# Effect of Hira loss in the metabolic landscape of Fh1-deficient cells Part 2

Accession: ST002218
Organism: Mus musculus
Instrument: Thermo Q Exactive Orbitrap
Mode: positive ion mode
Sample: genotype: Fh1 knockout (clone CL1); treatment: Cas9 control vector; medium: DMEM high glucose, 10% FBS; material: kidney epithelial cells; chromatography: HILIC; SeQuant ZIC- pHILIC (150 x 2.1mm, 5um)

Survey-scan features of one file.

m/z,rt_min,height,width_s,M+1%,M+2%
241.129,9.43,3.6e5,14,-,-
222.997,9.43,3.5e5,9,-,-
434.085,9.43,2.4e5,10,-,-
320.074,9.43,2.0e5,9,-,-
154.086,9.43,1.9e5,44,-,-
150.112,9.43,1.3e5,12,-,-
433.283,9.43,1.3e5,10,-,-
335.094,9.45,8.7e5,10,15,-
144.982,9.45,4.7e5,31,-,-
212.181,9.45,3.4e5,15,-,-
570.179,9.45,2.8e5,6,-,-
270.148,9.45,2.6e5,39,-,-
314.084,9.45,2.2e5,6,-,-
543.182,9.45,2.1e5,6,-,-
405.199,9.45,2.1e5,6,-,-
172.110,9.45,1.8e5,39,-,-
128.071,9.45,1.7e5,9,-,-
441.155,9.45,1.6e5,7,-,-
87.278,9.45,1.4e5,10,-,-
104.107,9.47,7.9e5,6,-,-
332.095,9.47,7.8e5,7,-,-
560.205,9.47,3.7e5,9,17,-
178.071,9.47,3.1e5,10,-,-
359.091,9.47,2.1e5,5,-,-
220.093,9.47,1.9e5,9,-,-
244.118,9.47,1.8e5,35,-,-
364.128,9.47,1.7e5,7,-,-
237.169,9.47,1.5e5,11,-,-
139.050,9.47,1.3e5,9,-,-
288.149,9.47,1.2e5,11,-,-
173.092,9.47,1.2e5,9,-,-
308.091,9.49,7.6e5,40,-,-
90.055,9.49,7.3e5,4,-,-
484.107,9.49,5.9e5,5,-,-
148.004,9.49,5.5e5,11,-,-
245.080,9.49,5.2e5,9,-,-
276.195,9.49,3.6e5,20,-,-
205.119,9.49,3.3e5,7,-,-
292.103,9.49,2.4e5,10,-,-
187.108,9.49,2.0e5,9,-,-
386.146,9.49,1.9e5,7,-,-
429.171,9.49,1.3e5,9,-,-
310.113,9.52,7.5e5,12,-,-
260.171,9.52,6.9e5,12,-,-
201.016,9.52,5.6e5,9,-,-
345.188,9.52,5.0e5,12,-,-
398.033,9.52,4.8e5,7,-,-
146.081,9.52,4.0e5,14,-,-
274.091,9.52,3.1e5,9,-,-
401.214,9.52,2.1e5,10,-,-
322.106,9.52,1.8e5,10,-,-
198.185,9.52,1.5e5,5,-,-
495.109,9.54,6.2e5,5,-,-
773.076,9.54,5.5e5,9,-,-
191.103,9.54,4.0e5,9,-,-
523.048,9.54,3.4e5,7,-,-
179.037,9.54,3.3e5,7,-,-
332.146,9.54,2.8e5,11,-,-
587.138,9.54,2.7e5,4,-,-
139.015,9.54,2.2e5,72,-,-
330.139,9.54,1.8e5,5,-,-
247.140,9.56,1.3e6,12,6,-
86.060,9.56,1.2e6,10,-,-
230.096,9.56,3.0e5,9,-,-
101.071,9.56,2.1e5,12,-,-
114.055,9.58,5.3e5,9,-,-
132.120,9.58,3.3e5,7,-,-
745.136,9.58,2.8e5,5,-,-
88.112,9.58,2.8e5,10,-,-
346.031,9.58,2.4e5,66,-,-
446.159,9.60,7.9e5,14,-,-
126.017,9.60,6.2e5,7,-,-
626.080,9.60,6.2e5,7,-,-
90.091,9.60,5.2e5,66,-,-
132.101,9.60,5.0e5,17,-,-
126.026,9.60,3.6e5,9,-,-
125.000,9.60,2.9e5,5,-,-
715.126,9.60,2.8e5,9,-,-
98.984,9.62,1.0e6,12,-,-
143.048,9.62,9.3e5,10,-,-
253.033,9.62,7.1e5,5,-,-
144.982,9.62,4.3e5,10,-,-
73.065,9.62,1.5e5,5,-,-
501.066,9.64,8.8e5,10,-,-
376.051,9.64,7.1e5,10,-,-
95.060,9.64,4.4e5,40,-,-
86.095,9.64,2.5e5,16,-,-
258.038,9.64,1.6e5,10,-,-
127.021,9.66,8.5e5,11,-,-
465.099,9.66,6.7e5,7,-,-
416.056,9.66,3.9e5,16,-,-
258.157,9.68,6.9e5,7,-,-
258.144,9.68,5.8e5,10,-,-
158.081,9.68,5.0e5,7,-,-
115.050,9.68,2.0e5,16,-,-
111.055,9.70,9.7e5,9,-,-
131.082,9.70,8.4e5,7,-,-
87.079,9.70,5.9e5,10,-,-
127.019,9.70,5.1e5,5,-,-
418.052,9.70,2.7e5,20,-,-
72.055,9.70,2.2e5,19,-,-
91.988,9.70,1.9e5,12,-,-
633.153,9.72,9.5e5,6,-,-
103.131,9.72,1.5e5,19,-,-
124.999,9.76,1.1e6,17,-,-
98.984,9.76,8.7e5,20,-,-
105.110,9.76,2.5e5,16,-,-
71.072,9.76,2.5e5,17,-,-
71.071,9.76,1.5e5,15,-,-
79.021,9.78,1.3e6,37,-,-
646.282,9.78,8.0e5,7,-,-
325.154,9.78,7.7e5,17,-,-
118.086,9.78,6.3e5,10,-,-
125.000,9.78,5.3e5,5,-,-
600.267,9.78,4.5e5,6,-,-
86.095,9.80,2.9e5,10,-,-
258.136,9.82,6.3e5,24,-,-
451.187,9.82,5.4e5,12,-,-
520.333,9.82,3.9e5,44,-,-
140.011,9.82,3.9e5,7,-,-
428.215,9.82,2.4e5,10,-,-
108.056,9.85,7.9e5,26,-,-
386.168,9.85,6.0e5,8,-,-
189.087,9.85,5.2e5,12,-,-
258.060,9.85,5.2e5,21,-,-
361.087,9.85,4.6e5,11,-,-
283.110,9.85,4.0e5,6,-,-
111.055,9.87,1.2e6,17,-,-
336.087,9.87,8.6e5,16,-,-
258.145,9.87,3.6e5,8,-,-
258.070,9.89,1.2e6,5,-,-
132.036,9.89,6.9e5,13,-,-
141.113,9.89,5.5e5,30,-,-
284.080,9.91,5.4e5,15,-,-
149.117,9.91,3.6e5,6,-,-
186.124,9.91,1.9e5,14,-,-
340.153,9.93,7.6e5,13,-,-
296.066,9.93,4.7e5,16,-,-
132.101,9.93,3.9e5,6,-,-
117.091,9.93,2.1e5,6,-,-
138.066,9.93,2.0e5,4,-,-
491.180,9.95,1.1e6,14,-,-
156.070,9.95,4.4e5,10,-,-
101.060,9.95,2.7e5,20,-,-
235.154,9.95,2.2e5,9,-,-
212.084,9.97,6.8e5,10,-,-
290.134,9.97,4.7e5,10,-,-
351.113,9.97,3.5e5,23,-,-
330.139,9.97,2.3e5,15,-,-
157.170,9.99,4.4e5,23,-,-
375.198,9.99,3.3e5,11,-,-
349.153,9.99,3.1e5,18,-,-
344.034,9.99,3.0e5,24,-,-
536.165,9.99,2.7e5,20,-,-
391.284,9.99,2.7e5,18,-,-
404.187,9.99,2.1e5,25,-,-
183.078,9.99,1.7e5,16,-,-
212.078,9.99,1.7e5,13,-,-
365.206,9.99,1.6e5,16,-,-
215.023,9.99,1.6e5,19,-,-
120.081,9.99,1.5e5,16,-,-
416.055,9.99,1.4e5,5,-,-
351.122,9.99,1.4e5,14,-,-
172.133,9.99,1.4e5,6,-,-
321.115,10.01,9.6e5,10,-,-
157.074,10.01,8.9e5,24,-,-
212.104,10.01,6.6e5,25,-,-
92.016,10.01,5.3e5,10,-,-
149.023,10.01,4.0e5,26,-,-
112.087,10.01,3.5e5,19,-,-
132.102,10.01,3.5e5,14,-,-
212.011,10.01,2.7e5,20,-,-
111.066,10.01,2.7e5,14,-,-
702.266,10.01,2.6e5,13,-,-
222.170,10.01,1.8e5,13,-,-
411.093,10.01,1.8e5,7,-,-
570.179,10.01,1.8e5,6,-,-
237.169,10.01,1.5e5,16,-,-
164.067,10.01,1.4e5,10,-,-
158.096,10.01,1.3e5,9,-,-
233.113,10.01,1.3e5,10,-,-
88.076,10.03,7.7e5,25,-,-
400.244,10.03,5.8e5,25,-,-
86.060,10.03,5.7e5,24,-,-
212.127,10.03,3.1e5,5,-,-
174.992,10.03,2.3e5,19,-,-
156.096,10.03,2.3e5,6,-,-
212.178,10.03,2.2e5,18,-,-
100.112,10.03,1.8e5,13,-,-
258.220,10.03,1.7e5,7,-,-
148.004,10.03,1.6e5,6,-,-
156.022,10.03,1.5e5,18,-,-
156.057,10.03,1.4e5,15,-,-
405.172,10.03,1.4e5,15,-,-
79.021,10.05,8.8e5,6,-,-
217.129,10.05,6.9e5,13,7,-
383.217,10.05,3.2e5,18,-,-
257.149,10.05,3.0e5,20,-,-
382.200,10.05,2.8e5,15,-,-
158.154,10.05,2.4e5,19,-,-
